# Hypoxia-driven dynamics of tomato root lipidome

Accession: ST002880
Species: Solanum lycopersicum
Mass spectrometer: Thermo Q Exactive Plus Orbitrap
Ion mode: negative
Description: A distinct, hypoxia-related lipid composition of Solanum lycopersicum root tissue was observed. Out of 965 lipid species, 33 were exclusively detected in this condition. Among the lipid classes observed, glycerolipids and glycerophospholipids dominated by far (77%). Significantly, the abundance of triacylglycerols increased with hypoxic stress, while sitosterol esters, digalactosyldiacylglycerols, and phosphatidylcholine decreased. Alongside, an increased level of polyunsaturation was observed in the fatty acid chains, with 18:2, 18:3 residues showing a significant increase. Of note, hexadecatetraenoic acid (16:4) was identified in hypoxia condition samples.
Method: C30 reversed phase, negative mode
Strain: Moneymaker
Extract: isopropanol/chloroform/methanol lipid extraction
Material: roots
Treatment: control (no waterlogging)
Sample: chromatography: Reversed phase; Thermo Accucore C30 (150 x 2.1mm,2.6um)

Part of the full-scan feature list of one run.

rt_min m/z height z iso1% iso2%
21.73 136.8905 1.7e5 - - -
21.73 900.6708 1.1e5 1 51 -
21.73 119.9231 8.9e4 - - -
21.73 214.9090 6.6e4 - - -
21.75 200.8583 3.8e5 - - -
21.75 336.8560 1.6e5 - - -
21.75 199.8505 1.2e5 - - -
21.75 333.8562 1.1e5 - - -
21.75 201.8585 9.5e4 - - -
21.75 338.8580 7.8e4 - - -
21.75 112.9978 7.8e4 - - -
21.75 256.9064 7.7e4 - - -
21.75 274.8960 5.2e4 - - -
21.75 251.8854 4.8e4 - - -
21.78 146.9222 3.1e5 - - -
21.78 210.9160 1.2e5 - - -
21.78 902.6954 1.1e5 1 65 -
21.78 158.8921 8.9e4 - - -
21.78 196.8784 6.1e4 - - -
21.78 144.9284 6.0e4 - - -
21.78 124.9902 5.3e4 - - -
21.78 332.8555 5.2e4 - - -
21.78 260.8994 4.9e4 - - -
21.78 453.2264 4.9e4 - - -
21.81 130.9278 2.6e5 - - -
21.81 303.8987 1.0e5 - - -
21.81 115.9151 9.4e4 - - -
21.81 335.8564 6.6e4 - - -
21.84 884.6395 4.0e5 1 55 17
21.84 220.8772 3.4e5 - - -
21.84 100.9447 7.3e4 - - -
21.84 180.8833 6.8e4 - - -
21.84 193.9308 6.2e4 - - -
21.84 116.9306 5.8e4 - - -
21.86 216.8792 3.3e5 - - -
21.86 113.0231 2.8e5 - - -
21.86 912.6709 2.4e5 1 56 -
21.86 330.8573 8.5e4 - - -
21.86 233.9305 6.3e4 - - -
21.89 222.8779 4.7e5 - - -
21.89 142.9279 4.5e5 - - -
21.89 160.9345 8.6e4 - - -
21.92 112.9978 7.3e4 - - -
21.94 158.9678 9.3e4 - - -
21.94 826.5509 5.2e4 - - -
21.97 840.6033 5.5e5 1 64 24
21.97 112.9805 2.0e5 - - -
21.97 680.6185 1.1e5 1 48 -
21.97 115.8798 7.1e4 - - -
21.97 716.5972 7.1e4 1 53 -
21.97 144.9164 5.5e4 - - -
22.00 239.0596 7.0e4 - - -
22.00 165.0400 4.8e4 - - -
22.02 146.9225 3.3e5 - - -
22.02 112.9458 1.9e5 - - -
22.02 113.0240 1.9e5 - - -
22.02 191.1072 5.3e4 - - -
22.08 854.6289 1.4e5 - - -
22.08 115.9158 5.4e4 - - -
22.10 113.0228 1.9e5 - - -
22.15 884.6858 1.5e5 1 75 31
22.15 112.9977 7.1e4 - - -
22.17 881.6522 5.0e5 1 61 20
22.17 843.6359 8.2e4 1 63 -
22.19 868.6448 6.7e4 1 68 -
22.23 127.0388 9.8e4 - - -
22.23 673.6149 5.9e4 - - -
22.26 113.0230 2.3e5 - - -
22.26 855.6359 1.8e5 1 57 19
22.26 158.9679 8.5e4 - - -
22.26 112.9976 8.5e4 - - -
22.26 817.6210 4.8e4 - - -
22.29 812.6182 4.6e5 1 51 13
22.29 698.6311 1.4e5 1 47 -
22.29 384.2630 1.3e5 - - -
22.29 160.9346 6.4e4 - - -
22.29 766.6188 6.0e4 - - -
22.29 751.6105 5.2e4 - - -
22.31 144.9284 5.5e4 - - -
22.31 203.9406 4.9e4 - - -
22.34 258.9010 4.9e5 - - -
22.34 113.0231 2.9e5 - - -
22.34 200.8584 2.4e5 - - -
22.34 112.9804 1.8e5 - - -
22.34 127.0388 1.1e5 - - -
22.34 248.9605 1.0e5 - - -
22.34 259.9009 9.2e4 - - -
22.34 158.8920 8.8e4 - - -
22.34 115.9595 8.6e4 - - -
22.34 332.8270 7.8e4 - - -
22.34 214.9090 6.0e4 - - -
22.34 116.9678 5.6e4 - - -
22.34 256.9065 4.9e4 - - -
22.34 332.8557 4.7e4 - - -
22.37 336.8560 1.3e5 - - -
22.37 976.7386 1.0e5 - - -
22.37 192.8897 8.9e4 - - -
22.37 338.8579 6.2e4 - - -
22.40 186.8874 7.9e4 - - -
22.40 290.8660 7.2e4 - - -
22.40 201.8586 6.5e4 - - -
22.42 597.1892 3.2e5 1 38 12
22.42 130.9278 2.6e5 - - -
22.42 437.2061 2.4e5 - - -
22.42 112.9449 2.1e5 - - -
22.42 710.6313 1.8e5 1 40 -
22.42 778.6188 1.6e5 1 40 -
22.42 583.1367 1.2e5 - - -
22.42 330.8573 8.8e4 - - -
22.42 189.8884 8.5e4 - - -
22.42 303.8988 8.1e4 - - -
22.42 257.9087 6.6e4 - - -
22.42 144.8661 4.8e4 - - -
22.45 334.8551 9.2e4 - - -
22.45 127.0388 9.0e4 - - -
22.45 483.2120 5.8e4 - - -
22.48 333.8563 1.0e5 - - -
22.48 115.9151 9.2e4 - - -
22.48 199.8505 8.7e4 - - -
22.48 335.8564 6.7e4 - - -
22.48 112.9913 5.2e4 - - -
22.50 370.2221 4.4e5 1 25 -
22.50 118.9256 2.5e5 - - -
22.50 407.1690 1.1e5 - - -
22.50 115.9237 1.0e5 - - -
22.50 115.8791 9.1e4 - - -
22.50 112.9977 7.6e4 - - -
22.50 343.8527 7.6e4 - - -
22.50 190.9206 5.9e4 - - -
22.50 234.9294 5.4e4 - - -
22.50 210.8484 5.4e4 - - -
22.53 112.9805 2.0e5 - - -
22.53 888.6704 1.6e5 1 44 -
22.53 125.0232 7.7e4 - - -
22.53 809.6326 6.2e4 - - -
22.61 843.6366 2.7e5 1 60 -
22.61 976.7384 2.0e5 1 62 15
22.64 127.0388 1.1e5 - - -
22.64 961.5478 7.7e4 1 73 -
22.69 113.0235 3.0e5 - - -
22.69 740.6419 1.6e5 1 52 -
22.69 808.6295 1.2e5 - - -
22.69 854.6192 1.1e5 - - -
22.69 112.9976 7.9e4 - - -
22.69 698.6311 7.5e4 1 56 -
22.69 172.0971 7.4e4 - - -
22.77 134.8935 4.4e5 - - -
22.77 258.9010 3.9e5 - - -
22.77 158.9814 9.3e4 - - -
22.77 259.9010 9.1e4 - - -
22.77 158.8922 7.7e4 - - -
22.77 333.8563 7.4e4 - - -
22.77 212.8492 6.6e4 - - -
22.77 119.9231 6.3e4 - - -
22.79 200.8584 2.0e5 - - -
22.79 916.7105 1.8e5 1 67 21
22.79 765.6257 1.6e5 1 54 24
22.79 811.6322 1.1e5 - - -
22.79 148.9380 9.5e4 - - -
22.79 115.9151 8.2e4 - - -
22.79 116.9314 5.2e4 - - -
22.82 146.9226 3.1e5 - - -
22.82 136.8905 1.6e5 - - -
22.82 810.5562 1.0e5 1 50 -
22.82 822.6146 6.0e4 - - -
22.82 135.8937 5.8e4 - - -
22.85 664.6233 1.5e5 1 45 -
22.85 700.6026 1.2e5 1 51 -
22.85 727.6211 8.6e4 - - -
22.85 158.9091 7.9e4 - - -
22.85 438.2096 7.0e4 - - -
22.85 236.9301 6.7e4 - - -
22.87 383.2596 4.4e5 - - -
22.87 138.0186 2.8e5 - - -
22.87 158.9690 9.4e4 - - -
22.87 123.0075 5.4e4 - - -
22.87 791.6415 5.2e4 - - -
22.90 869.6520 1.0e5 1 62 -
22.93 340.2366 4.6e5 1 13 -
22.93 881.6524 4.0e5 1 59 16
22.93 146.9225 3.2e5 - - -
22.95 112.9976 7.0e4 - - -
22.98 158.9107 7.4e4 - - -
22.98 728.6422 7.1e4 - - -
22.98 115.8796 7.0e4 - - -
22.98 416.2277 6.8e4 - - -
23.01 115.9160 8.2e4 - - -
23.01 112.9909 5.2e4 - - -
23.03 134.8935 3.4e5 - - -
23.03 113.0229 2.6e5 - - -
23.03 190.8877 1.8e5 - - -
23.03 335.8565 6.6e4 - - -
23.03 329.9020 5.9e4 - - -
23.06 159.8930 1.8e5 - - -
23.06 127.0389 1.0e5 - - -
23.06 854.6189 9.0e4 1 63 -
23.06 332.8269 8.3e4 - - -
23.06 251.8855 7.2e4 - - -
23.06 884.6397 7.0e4 1 45 -
23.09 808.6294 1.4e5 1 56 -
